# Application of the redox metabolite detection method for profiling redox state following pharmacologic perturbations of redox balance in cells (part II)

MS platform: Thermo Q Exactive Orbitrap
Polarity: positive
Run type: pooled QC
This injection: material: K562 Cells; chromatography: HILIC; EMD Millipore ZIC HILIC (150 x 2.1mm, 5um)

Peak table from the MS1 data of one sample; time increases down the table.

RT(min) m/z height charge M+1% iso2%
5.73 758.220 1.3e5 - - -
5.73 576.410 1.2e5 - - -
5.73 298.096 1.1e5 - - -
5.73 195.102 1.1e5 - - -
5.73 350.182 1.1e5 - - -
5.73 314.146 1.0e5 - - -
5.73 376.060 1.0e5 - - -
5.73 735.571 1.0e5 - - -
5.73 814.219 8.5e4 - - -
5.73 826.924 8.3e4 - - -
5.73 438.379 8.0e4 - - -
5.73 399.347 7.8e4 - - -
5.73 212.106 7.5e4 - - -
5.73 774.634 7.1e4 - - -
5.73 280.104 5.6e4 - - -
5.73 218.139 5.2e4 - - -
5.76 127.061 9.1e5 - - -
5.76 112.051 7.6e5 - - -
5.76 370.233 6.6e5 1 26 -
5.76 137.046 3.4e5 - - -
5.76 86.100 2.7e5 - - -
5.76 115.075 1.8e5 - - -
5.76 236.124 1.6e5 - - -
5.76 193.155 1.3e5 - - -
5.76 214.099 1.2e5 - - -
5.76 458.102 1.2e5 - - -
5.76 106.086 1.2e5 - - -
5.76 132.118 1.1e5 - - -
5.76 460.100 1.1e5 - - -
5.76 138.116 1.1e5 - - -
5.76 184.058 9.0e4 - - -
5.76 151.112 8.9e4 - - -
5.76 514.312 8.4e4 - - -
5.76 193.134 7.7e4 - - -
5.76 560.415 6.5e4 - - -
5.80 132.098 9.3e5 - - -
5.80 132.097 9.1e5 - - -
5.80 132.107 8.9e5 - - -
5.80 440.943 7.6e5 - - -
5.80 92.110 5.9e5 - - -
